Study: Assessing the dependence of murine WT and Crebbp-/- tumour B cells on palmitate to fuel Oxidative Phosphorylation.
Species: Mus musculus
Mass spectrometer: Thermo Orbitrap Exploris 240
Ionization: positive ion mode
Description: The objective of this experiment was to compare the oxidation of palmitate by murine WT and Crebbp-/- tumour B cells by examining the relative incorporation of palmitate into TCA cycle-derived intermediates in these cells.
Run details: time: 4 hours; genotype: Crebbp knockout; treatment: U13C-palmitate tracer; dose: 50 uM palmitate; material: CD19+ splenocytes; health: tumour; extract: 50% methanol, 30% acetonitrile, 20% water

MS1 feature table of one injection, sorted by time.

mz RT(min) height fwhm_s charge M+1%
175.125 12.75 1.5e5 16 - -
300.645 12.83 5.7e5 313 - -
194.085 12.85 8.7e5 5 - -
118.086 12.85 7.0e5 22 - -
123.040 12.88 3.6e5 11 - -
164.067 12.88 6.9e4 168 - -
194.085 12.95 7.6e5 4 - -
123.040 12.96 4.3e5 12 - -
212.103 12.99 2.7e5 12 - -
621.319 13.03 8.6e4 31 - -
124.041 13.04 5.9e4 10 - -
194.085 13.06 1.0e6 11 - -
215.094 13.06 1.6e5 12 - -
212.088 13.07 3.5e5 18 - -
100.074 13.07 5.6e4 21 - -
212.107 13.09 7.4e4 20 - -
175.133 13.11 5.2e4 20 - -
198.120 13.17 9.4e4 35 - -
621.695 13.19 5.3e4 7 - -
274.057 13.20 1.0e5 204 - -
212.138 13.20 5.5e4 26 - -
194.085 13.25 8.1e5 8 - -
292.142 13.25 1.8e5 241 - -
275.091 13.25 1.4e5 215 - -
212.088 13.28 2.9e5 14 - -
621.194 13.28 9.6e4 12 - -
197.009 13.28 5.9e4 86 - -
828.591 13.30 5.4e4 6 - -
194.102 13.35 5.5e4 136 - -
124.041 13.40 5.6e4 37 - -
291.069 13.41 1.7e5 187 - -
139.018 13.43 2.7e5 183 - -
155.982 13.43 7.9e4 97 - -
828.591 13.46 5.3e4 15 - -
212.089 13.50 3.2e5 17 - -
212.108 13.50 5.7e4 14 - -
125.038 13.53 7.4e4 221 - -
710.508 13.56 5.2e4 11 - -
194.085 13.58 8.4e5 20 - -
212.110 13.58 5.5e4 24 - -
212.089 13.59 3.3e5 23 - -
212.053 13.59 5.4e4 38 - -
212.105 13.63 1.2e5 5 - -
171.959 13.63 5.6e4 115 - -
97.991 13.64 4.8e5 249 - -
194.085 13.67 8.3e5 6 - -
118.086 13.67 6.5e5 40 - -
123.040 13.69 4.1e5 106 - -
82.014 13.76 5.7e4 170 - -
101.079 13.77 3.5e5 17 - -
124.041 13.80 6.4e4 18 - -
212.139 13.82 5.2e4 19 - -
194.085 13.87 9.1e5 30 - -
215.094 13.87 1.7e5 49 - -
301.147 13.87 1.5e5 159 - -
828.423 13.89 6.8e4 8 - -
212.088 13.90 3.3e5 16 - -
343.164 13.92 9.9e4 49 - -
461.139 13.93 7.8e4 110 - -
212.052 13.97 5.6e4 28 - -
407.192 14.02 8.4e4 39 - -
195.974 14.02 5.6e4 62 - -
215.094 14.03 1.7e5 19 - -
502.728 14.03 1.7e5 118 - -
103.087 14.05 9.1e4 6 - -
198.124 14.10 9.4e4 274 - -
197.017 14.10 7.1e4 81 - -
186.124 14.15 3.3e5 70 - -
421.174 14.15 7.2e4 135 - -
512.235 14.18 1.1e5 97 - -
212.137 14.20 6.3e4 8 - -
175.133 14.20 5.4e4 58 - -
233.968 14.21 6.4e4 66 - -
710.508 14.23 6.7e4 7 - -
503.230 14.23 6.4e4 54 - -
194.085 14.25 8.5e5 8 - -
219.971 14.25 5.6e4 59 - -
621.320 14.26 9.8e4 4 - -
828.090 14.26 8.8e4 23 - -
351.938 14.31 6.1e4 51 - -
118.086 14.33 5.9e5 10 - -
212.052 14.33 5.7e4 13 - -
710.365 14.34 7.3e4 20 - -
212.088 14.38 3.4e5 33 - -
198.001 14.39 7.5e4 98 - -
194.085 14.46 8.9e5 11 - -
290.123 14.46 2.6e5 221 - -
215.094 14.46 1.5e5 40 - -
445.165 14.47 6.9e5 131 1 14
118.086 14.49 6.4e5 48 - -
250.051 14.49 6.3e5 131 1 8
273.960 14.49 7.4e4 88 - -
297.960 14.49 5.2e4 80 - -
119.040 14.51 6.2e4 76 - -
212.139 14.51 5.8e4 18 - -
397.184 14.52 3.5e5 111 2 38
212.089 14.52 3.1e5 30 - -
212.108 14.52 5.4e4 40 - -
511.733 14.54 2.6e5 106 - -
290.035 14.54 1.7e5 144 - -
656.253 14.54 1.1e5 76 1 33
447.161 14.54 6.9e4 90 - -
137.984 14.56 7.6e4 157 - -
216.066 14.56 6.8e4 70 - -
220.920 14.56 6.8e4 55 - -
128.954 14.60 2.5e5 11 - -
193.095 14.62 6.9e4 126 - -
374.904 14.62 5.8e4 53 - -
621.570 14.62 5.4e4 15 - -
405.200 14.65 3.6e5 150 - -
406.189 14.67 1.0e6 110 2 34
122.006 14.67 1.1e5 205 - -
96.957 14.69 1.5e5 139 - -
222.920 14.69 5.4e4 28 - -
236.897 14.69 5.4e4 43 - -
212.089 14.70 2.8e5 22 - -
212.103 14.72 2.7e5 5 - -
260.912 14.72 5.8e4 23 - -
236.073 14.74 1.9e5 165 1 16
356.006 14.74 9.8e4 41 - -
120.972 14.74 8.6e4 39 - -
144.927 14.74 5.4e4 18 - -
406.203 14.75 8.5e4 150 - -
186.124 14.77 3.7e5 77 - -
128.082 14.77 1.3e5 280 - -
296.926 14.77 9.3e4 43 - -
218.949 14.77 8.5e4 22 - -
380.021 14.77 5.7e4 9 - -
395.999 14.77 5.4e4 24 - -
263.146 14.78 1.5e5 46 - -
238.898 14.78 5.5e4 31 - -
362.898 14.78 5.2e4 13 - -
339.621 14.80 8.2e4 29 - -
260.880 14.80 6.2e4 21 - -
136.950 14.80 6.2e4 22 - -
235.080 14.82 3.2e5 138 - -
164.930 14.82 2.3e5 20 - -
202.922 14.83 4.3e5 17 - -
212.089 14.83 2.6e5 20 - -
600.284 14.83 2.5e5 85 1 25
162.929 14.83 2.3e5 35 - -
186.944 14.85 2.1e5 19 1 17
88.076 14.85 2.0e5 230 - -
140.972 14.85 7.7e4 16 - -
268.893 14.87 3.4e5 14 - -
296.052 14.87 2.1e5 18 - -
308.886 14.88 2.2e5 10 - -
186.912 14.88 2.2e5 15 - -
292.908 14.88 1.9e5 10 - -
226.937 14.88 1.9e5 14 1 19
362.023 14.88 1.4e5 12 - -
180.964 14.88 1.3e5 11 - -
312.908 14.88 8.2e4 7 - -
242.914 14.88 5.3e4 15 - -
226.904 14.90 2.1e5 10 - -
374.858 14.90 1.8e5 10 - -
266.897 14.90 1.6e5 8 - -
358.880 14.90 1.6e5 8 - -
484.896 14.90 1.5e5 8 - -
530.816 14.90 1.1e5 8 - -
398.873 14.90 1.0e5 9 - -
402.016 14.90 9.7e4 10 - -
480.822 14.90 9.2e4 7 - -
546.794 14.90 8.2e4 10 - -
212.105 14.90 7.5e4 17 - -
440.830 14.90 7.0e4 7 - -
570.809 14.90 6.6e4 8 - -
286.928 14.90 6.1e4 9 - -
332.869 14.90 5.6e4 8 - -
460.841 14.90 5.5e4 9 - -
464.845 14.91 1.3e5 7 - -
414.850 14.91 1.0e5 9 - -
250.892 14.91 6.7e4 12 - -
378.880 14.93 9.3e4 8 - -
636.779 14.93 5.4e4 7 - -
582.273 15.01 2.5e5 40 - -
168.940 15.07 1.4e5 10 - -
175.133 15.07 5.8e4 30 - -
168.952 15.08 1.5e5 6 - -
126.055 15.08 7.8e4 18 - -
462.147 15.08 6.1e4 50 - -
175.133 15.10 6.7e4 5 - -
75.201 15.10 5.4e4 6 - -
855.767 15.11 7.3e4 4 - -
128.945 15.11 6.8e4 13 - -
194.118 15.13 9.9e5 6 - -
106.972 15.13 3.4e5 17 - -
128.949 15.13 3.1e5 9 - -
509.850 15.13 1.9e5 12 - -
615.815 15.13 1.4e5 11 - -
528.856 15.13 1.3e5 12 - -
274.898 15.13 1.2e5 14 - -
644.340 15.13 9.8e4 10 2 122
784.736 15.13 8.4e4 8 - -
748.332 15.13 7.1e4 12 - -
292.876 15.13 7.0e4 6 - -
676.793 15.13 6.5e4 11 - -
508.858 15.13 6.4e4 6 - -
136.087 15.13 6.0e4 9 - -
212.033 15.14 9.6e5 11 - -
592.805 15.14 6.5e5 12 - -
782.776 15.14 5.6e5 11 - -
665.821 15.14 3.8e5 10 - -
623.829 15.14 3.8e5 7 - -
789.822 15.14 3.7e5 11 - -
791.794 15.14 3.3e5 9 - -
168.941 15.14 3.1e5 11 - -
420.867 15.14 2.6e5 13 - -
677.815 15.14 2.2e5 10 1 46
764.739 15.14 2.1e5 12 - -
698.768 15.14 1.9e5 10 - -
687.803 15.14 1.8e5 7 - -
203.085 15.14 1.6e5 51 - -
812.305 15.14 1.5e5 12 - -
488.844 15.14 1.3e5 8 - -
510.851 15.14 1.2e5 10 - -
75.201 15.14 1.2e5 8 - -
697.323 15.14 1.1e5 8 - -
616.816 15.14 1.0e5 9 - -
532.833 15.14 1.0e5 10 - -
866.758 15.14 9.9e4 11 - -
85.221 15.14 9.6e4 9 - -
250.949 15.14 9.1e4 9 - -
234.081 15.14 8.0e4 7 - -
541.820 15.14 7.8e4 10 - -
530.817 15.14 7.5e4 11 - -
77.644 15.14 7.0e4 7 - -
834.287 15.14 6.5e4 7 - -
173.078 15.14 6.2e4 11 - -
484.844 15.14 5.9e4 5 - -
91.422 15.14 5.2e4 12 - -
636.793 15.16 1.1e6 10 1 8
358.919 15.16 8.7e5 11 - -
769.812 15.16 7.6e5 12 1 22
727.821 15.16 7.1e5 12 1 23
658.775 15.16 6.8e5 10 - -
760.794 15.16 6.5e5 11 1 11
862.813 15.16 6.5e5 10 1 13
442.901 15.16 5.9e5 13 - -
643.839 15.16 5.8e5 8 1 21
780.803 15.16 5.8e5 7 1 18
720.776 15.16 5.4e5 10 1 8
705.839 15.16 4.2e5 8 - -
804.758 15.16 3.6e5 10 - -
747.831 15.16 3.3e5 10 - -
864.786 15.16 3.2e5 12 1 20
663.848 15.16 3.0e5 10 - -
539.847 15.16 2.8e5 5 - -
844.776 15.16 2.6e5 7 - -
770.314 15.16 2.6e5 8 2 63
843.306 15.16 2.6e5 9 - -
590.857 15.16 2.5e5 10 - -
70.317 15.16 2.4e5 9 - -
826.740 15.16 2.1e5 9 - -
728.323 15.16 2.0e5 10 2 81
802.785 15.16 2.0e5 8 - -
79.648 15.16 1.9e5 6 - -
686.332 15.16 1.9e5 9 2 61
487.843 15.16 1.7e5 11 - -
72.759 15.16 1.7e5 11 - -
742.758 15.16 1.6e5 10 - -
739.314 15.16 1.5e5 7 - -
823.297 15.16 1.4e5 8 - -
497.856 15.16 1.1e5 8 - -
561.829 15.16 1.1e5 11 - -
550.838 15.16 1.0e5 11 - -
517.865 15.16 9.9e4 9 - -
292.921 15.16 9.9e4 10 - -
82.090 15.16 9.8e4 11 - -
750.305 15.16 9.5e4 11 - -
605.793 15.16 7.7e4 9 - -
792.296 15.16 7.0e4 7 - -
79.725 15.16 7.0e4 11 - -
86.537 15.16 6.0e4 10 - -
84.314 15.16 5.3e4 5 - -
212.936 15.17 9.0e5 14 - -
674.839 15.17 7.8e5 9 1 14
811.803 15.17 7.6e5 11 - -
842.804 15.17 7.1e5 12 1 20
853.795 15.17 6.9e5 12 1 20
696.821 15.17 4.7e5 12 1 24
601.848 15.17 4.7e5 9 - -
398.885 15.17 4.5e5 12 - -
612.838 15.17 3.8e5 9 2 48
831.813 15.17 3.6e5 9 - -
581.838 15.17 3.5e5 8 - -
895.786 15.17 2.9e5 14 - -
354.896 15.17 2.6e5 9 - -
621.857 15.17 2.6e5 5 - -
559.856 15.17 2.4e5 8 - -
122.058 15.17 1.7e5 12 - -
88.979 15.17 1.5e5 8 - -
729.794 15.17 1.3e5 5 - -
771.785 15.17 1.3e5 9 - -
252.025 15.17 1.2e5 13 - -
655.331 15.17 1.0e5 14 - -
77.206 15.17 1.0e5 11 - -
633.349 15.17 9.9e4 7 - -
706.341 15.17 9.6e4 9 - -
790.323 15.17 9.2e4 13 - -
579.866 15.17 8.2e4 9 - -
874.306 15.17 7.9e4 8 - -
271.188 15.17 7.6e4 16 - -
666.323 15.17 6.9e4 6 - -
360.878 15.17 6.6e4 6 - -
84.964 15.17 6.1e4 10 - -
100.721 15.17 5.9e4 6 - -
209.973 15.17 5.4e4 10 - -
314.903 15.19 8.1e5 11 - -
234.926 15.19 5.3e5 12 - -
749.803 15.19 3.9e5 10 - -
274.902 15.19 3.8e5 12 - -
707.812 15.19 3.4e5 8 - -
274.920 15.19 3.3e5 12 - -
873.804 15.19 3.3e5 8 - -
801.314 15.19 2.9e5 7 2 151
718.803 15.19 2.1e5 11 - -
854.296 15.19 2.1e5 9 - -
634.820 15.19 2.1e5 10 - -
759.323 15.19 2.0e5 9 2 88
128.959 15.19 1.8e5 4 - -
717.332 15.19 1.8e5 8 - -
885.296 15.19 1.6e5 13 2 153
519.838 15.19 1.5e5 9 - -
128.947 15.19 1.4e5 12 - -
813.776 15.19 1.3e5 11 - -
128.974 15.19 1.2e5 11 - -
128.936 15.19 1.1e5 9 - -
102.974 15.19 1.1e5 9 - -
896.288 15.19 1.0e5 11 - -
625.789 15.19 9.5e4 11 - -
865.288 15.19 8.0e4 19 - -
708.313 15.19 7.7e4 9 - -
466.856 15.19 7.7e4 9 - -
583.277 15.19 6.6e4 35 - -
98.311 15.19 6.6e4 10 - -
316.921 15.19 5.6e4 13 - -
685.830 15.21 7.2e5 10 1 16
128.951 15.21 7.0e5 10 - -
166.975 15.21 2.7e5 16 - -
448.851 15.21 2.5e5 10 - -
292.908 15.21 1.9e5 11 - -
128.960 15.21 1.6e5 11 - -
226.994 15.21 1.1e5 6 - -
317.916 15.21 1.0e5 12 - -
234.934 15.21 9.4e4 11 - -
602.349 15.21 9.3e4 7 - -
740.816 15.21 8.6e4 7 - -
192.159 15.21 8.0e4 66 - -
109.076 15.21 8.0e4 10 - -
234.081 15.21 7.2e4 6 - -
380.892 15.21 6.8e4 7 - -
593.808 15.21 6.7e4 5 - -
210.943 15.21 5.7e4 4 - -
194.118 15.22 9.0e5 5 - -
274.918 15.22 3.4e5 13 - -
168.950 15.22 2.9e5 13 - -
695.851 15.22 2.5e5 9 1 61
234.928 15.22 2.0e5 13 - -
781.305 15.22 1.8e5 7 - -
645.812 15.22 1.7e5 6 - -
812.806 15.22 1.4e5 12 - -
128.933 15.22 1.3e5 15 - -
226.936 15.22 1.3e5 13 - -
875.777 15.22 1.3e5 11 - -
603.820 15.22 1.3e5 11 - -
168.952 15.22 9.4e4 6 - -
402.016 15.22 9.4e4 6 - -
656.803 15.22 7.7e4 14 - -
186.957 15.22 7.0e4 13 - -
783.780 15.22 7.0e4 9 - -
444.851 15.22 6.1e4 11 - -
95.219 15.22 5.4e4 9 - -
833.786 15.24 2.0e5 11 - -
256.059 15.24 1.6e5 20 - -
675.340 15.24 1.4e5 11 - -
832.815 15.24 9.5e4 8 - -
414.850 15.24 7.7e4 9 - -
740.785 15.24 7.4e4 7 - -
209.942 15.25 5.6e4 13 - -
378.879 15.27 6.8e4 8 - -
261.121 15.27 6.3e4 18 - -
72.081 15.27 5.6e4 98 - -
122.006 15.27 5.4e4 17 - -
144.982 15.30 6.3e4 21 - -
212.088 15.31 9.4e4 5 - -
76.076 15.31 7.2e4 19 - -
406.203 15.31 6.3e4 11 - -
178.123 15.34 5.8e4 67 - -
850.790 15.36 1.0e5 5 - -
746.799 15.36 5.3e4 9 - -
709.648 15.36 5.2e4 10 - -
819.791 15.37 1.0e5 6 - -
808.799 15.37 7.2e4 6 - -
693.817 15.37 7.1e4 5 - -
766.808 15.37 7.0e4 7 - -
735.807 15.37 6.9e4 7 - -
777.799 15.37 6.8e4 5 - -
788.790 15.37 6.8e4 7 - -
892.782 15.37 6.1e4 9 - -
